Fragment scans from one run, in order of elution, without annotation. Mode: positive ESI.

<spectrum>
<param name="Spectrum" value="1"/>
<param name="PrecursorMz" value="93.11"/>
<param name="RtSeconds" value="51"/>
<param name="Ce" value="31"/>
<mz>57.13 75.18</mz>
<abundance>7 100</abundance>
</spectrum>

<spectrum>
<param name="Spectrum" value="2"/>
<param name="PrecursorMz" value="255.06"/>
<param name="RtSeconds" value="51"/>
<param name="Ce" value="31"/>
<mz>123.08</mz>
<abundance>100</abundance>
</spectrum>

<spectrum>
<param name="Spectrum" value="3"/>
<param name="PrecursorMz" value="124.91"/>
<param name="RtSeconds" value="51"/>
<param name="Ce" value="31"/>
<mz>55.03 68.24 79.12 81.19 82.15 93.20 96.14 97.10 106.04 107.11 107.75 109.29 113.68 125.18</mz>
<abundance>2 3 8 15 23 4 55 47 16 100 6 2 5 12</abundance>
</spectrum>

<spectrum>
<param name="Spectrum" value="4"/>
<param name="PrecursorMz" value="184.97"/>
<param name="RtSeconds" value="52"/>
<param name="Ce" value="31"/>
<mz>60.10 84.30 86.11 93.01 94.15 110.17 125.22 138.25 139.18 156.15 157.17 166.12 167.09 168.14</mz>
<abundance>11 12 84 38 31 63 20 17 30 15 25 36 100 13</abundance>
</spectrum>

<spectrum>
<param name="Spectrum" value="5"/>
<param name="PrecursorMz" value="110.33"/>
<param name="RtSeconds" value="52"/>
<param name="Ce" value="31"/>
<mz>67.10 68.13 82.22 83.15 93.10</mz>
<abundance>2 4 5 2 100</abundance>
</spectrum>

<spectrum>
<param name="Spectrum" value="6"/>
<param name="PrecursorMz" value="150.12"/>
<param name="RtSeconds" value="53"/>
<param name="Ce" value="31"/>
<mz>87.18 103.43 104.08 104.93 107.13 108.16 112.01 121.16 122.20 123.18 131.14 132.17 133.14 150.07</mz>
<abundance>5 10 14 11 6 12 9 29 8 60 53 65 44 100</abundance>
</spectrum>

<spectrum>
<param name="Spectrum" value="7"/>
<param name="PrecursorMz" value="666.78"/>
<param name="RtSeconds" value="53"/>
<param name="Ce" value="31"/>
<mz>421.31 443.03 444.04 472.42 504.48 513.72 546.57 611.22 637.19 647.40 649.11</mz>
<abundance>30 72 69 75 37 50 53 60 31 14 100</abundance>
</spectrum>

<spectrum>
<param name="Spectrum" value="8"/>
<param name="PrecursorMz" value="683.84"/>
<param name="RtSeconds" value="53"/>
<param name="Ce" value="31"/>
<mz>341.39 399.23 409.86 428.84 432.68 486.48 505.12 510.98 533.26 549.32 554.31 648.48 665.11 666.37</mz>
<abundance>22 82 100 88 23 70 14 35 23 26 32 96 43 18</abundance>
</spectrum>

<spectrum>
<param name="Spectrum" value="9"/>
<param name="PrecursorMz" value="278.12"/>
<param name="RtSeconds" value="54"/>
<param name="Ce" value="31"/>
<mz>260.08</mz>
<abundance>100</abundance>
</spectrum>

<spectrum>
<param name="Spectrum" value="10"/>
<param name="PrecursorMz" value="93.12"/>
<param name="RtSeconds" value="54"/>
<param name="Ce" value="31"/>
<mz>57.11 75.21</mz>
<abundance>7 100</abundance>
</spectrum>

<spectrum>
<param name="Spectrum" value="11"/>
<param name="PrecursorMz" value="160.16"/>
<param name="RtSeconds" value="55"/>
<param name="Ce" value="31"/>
<mz>60.11 83.00 101.05 102.10</mz>
<abundance>69 7 100 4</abundance>
</spectrum>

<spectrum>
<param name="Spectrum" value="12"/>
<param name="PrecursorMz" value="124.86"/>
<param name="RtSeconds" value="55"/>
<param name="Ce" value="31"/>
<mz>68.15 69.10 79.05 80.09 81.09 82.09 83.17 95.13 96.22 97.06 106.23 107.09 108.08 124.96</mz>
<abundance>7 19 7 4 22 9 5 3 20 46 22 100 11 3</abundance>
</spectrum>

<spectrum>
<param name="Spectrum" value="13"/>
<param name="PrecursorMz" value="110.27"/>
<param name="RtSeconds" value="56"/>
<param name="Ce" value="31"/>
<mz>67.05 68.11 82.10 83.13 93.12 110.47</mz>
<abundance>5 4 5 4 100 2</abundance>
</spectrum>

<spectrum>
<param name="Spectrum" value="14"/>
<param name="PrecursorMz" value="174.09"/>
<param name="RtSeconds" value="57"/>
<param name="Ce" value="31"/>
<mz>70.13 112.08 114.09 155.93</mz>
<abundance>3 3 100 10</abundance>
</spectrum>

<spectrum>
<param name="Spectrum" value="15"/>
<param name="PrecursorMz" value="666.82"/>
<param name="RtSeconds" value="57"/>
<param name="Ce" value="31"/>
<mz>323.89 353.21 443.61 445.18 466.10 486.35 487.04 519.15 538.14 569.93 585.21 605.75 620.20 635.75</mz>
<abundance>35 21 82 46 18 100 57 33 30 38 44 47 22 75</abundance>
</spectrum>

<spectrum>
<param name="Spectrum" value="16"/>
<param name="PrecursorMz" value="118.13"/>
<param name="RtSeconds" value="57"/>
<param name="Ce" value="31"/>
<mz>72.09</mz>
<abundance>100</abundance>
</spectrum>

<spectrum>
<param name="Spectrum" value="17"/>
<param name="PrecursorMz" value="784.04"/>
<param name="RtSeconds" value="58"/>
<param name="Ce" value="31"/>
<mz>270.96 288.89 324.89 342.91 485.96 486.80 503.95 504.80 648.73 666.62</mz>
<abundance>4 7 100 2 16 78 2 7 14 8</abundance>
</spectrum>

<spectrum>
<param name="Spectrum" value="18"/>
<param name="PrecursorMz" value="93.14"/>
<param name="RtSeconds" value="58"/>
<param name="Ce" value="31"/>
<mz>57.10 75.05</mz>
<abundance>15 100</abundance>
</spectrum>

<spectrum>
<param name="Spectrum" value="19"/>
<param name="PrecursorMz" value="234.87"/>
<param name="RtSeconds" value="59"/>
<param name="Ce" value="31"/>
<mz>118.07 179.20 217.13</mz>
<abundance>100 5 9</abundance>
</spectrum>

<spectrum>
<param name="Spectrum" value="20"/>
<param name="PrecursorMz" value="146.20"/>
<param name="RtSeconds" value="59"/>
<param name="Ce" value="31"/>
<mz>60.17 85.22 86.12 87.09 88.09 104.08 105.13 111.16 127.10 128.16 129.04 146.16</mz>
<abundance>13 2 26 90 4 74 2 2 2 100 48 3</abundance>
</spectrum>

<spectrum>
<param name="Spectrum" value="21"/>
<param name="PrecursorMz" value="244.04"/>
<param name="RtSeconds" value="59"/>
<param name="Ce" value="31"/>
<mz>112.14</mz>
<abundance>100</abundance>
</spectrum>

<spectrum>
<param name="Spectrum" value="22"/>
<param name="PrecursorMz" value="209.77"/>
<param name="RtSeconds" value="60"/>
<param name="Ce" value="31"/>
<mz>112.19 120.09 135.14 139.10 149.08 161.10 163.04 164.24 166.08 167.05 173.10 181.16 191.10 192.16</mz>
<abundance>8 5 6 44 9 5 100 13 7 29 31 8 28 29</abundance>
</spectrum>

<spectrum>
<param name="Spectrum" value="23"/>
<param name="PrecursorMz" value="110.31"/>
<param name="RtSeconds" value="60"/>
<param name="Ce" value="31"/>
<mz>67.57 82.22 83.16 84.19 93.39 94.19 110.12</mz>
<abundance>9 39 18 100 51 97 6</abundance>
</spectrum>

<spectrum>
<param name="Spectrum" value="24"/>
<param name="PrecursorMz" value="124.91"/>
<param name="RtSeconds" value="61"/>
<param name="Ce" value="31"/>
<mz>68.21 69.18 79.22 80.28 81.18 82.21 83.17 96.12 97.20 105.96 107.19 108.12 109.31 125.15</mz>
<abundance>8 31 17 6 21 16 11 17 79 50 100 16 12 11</abundance>
</spectrum>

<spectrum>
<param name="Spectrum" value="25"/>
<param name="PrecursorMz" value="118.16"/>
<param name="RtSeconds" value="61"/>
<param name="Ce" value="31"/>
<mz>72.11</mz>
<abundance>100</abundance>
</spectrum>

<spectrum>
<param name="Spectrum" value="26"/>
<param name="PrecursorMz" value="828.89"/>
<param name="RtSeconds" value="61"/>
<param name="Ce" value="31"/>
<mz>324.63 436.27 487.91 568.18 608.12 631.97 648.64 730.82 749.32 810.70</mz>
<abundance>100 18 10 10 44 20 56 21 20 75</abundance>
</spectrum>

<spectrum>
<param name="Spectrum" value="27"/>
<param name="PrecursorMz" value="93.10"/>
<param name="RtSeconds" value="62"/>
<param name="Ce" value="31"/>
<mz>57.09 75.21</mz>
<abundance>8 100</abundance>
</spectrum>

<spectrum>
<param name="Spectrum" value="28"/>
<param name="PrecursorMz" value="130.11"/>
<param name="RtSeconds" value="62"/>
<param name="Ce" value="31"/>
<mz>84.09 112.07</mz>
<abundance>100 6</abundance>
</spectrum>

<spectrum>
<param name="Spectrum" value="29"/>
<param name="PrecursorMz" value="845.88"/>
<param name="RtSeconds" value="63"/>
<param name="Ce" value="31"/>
<mz>325.12 486.73 514.40 523.01 648.69 666.28 666.94 676.31 810.70 818.39 828.82</mz>
<abundance>21 27 25 11 96 20 22 26 52 18 100</abundance>
</spectrum>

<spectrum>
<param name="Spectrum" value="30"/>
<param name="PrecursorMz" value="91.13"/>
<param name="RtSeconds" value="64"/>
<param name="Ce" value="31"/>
<mz>59.00 72.16 73.09 75.04</mz>
<abundance>11 18 100 3</abundance>
</spectrum>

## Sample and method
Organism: Rattus norvegicus
Acquired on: Thermo Q Exactive Orbitrap
Study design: Study of cerebral metabolite pools in rat brain after acute cocaine injection and after withdrawal following repeated cocaine, compared with controls.
Method: positive mode, reversed phase C18-PFP
Material: brain tissue
This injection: chromatography: Reversed phase; ACE Excel 2 C18-PFP (100 x 2.1mm, 2um)
Dataset: Cocaine administration and withdrawal
Repository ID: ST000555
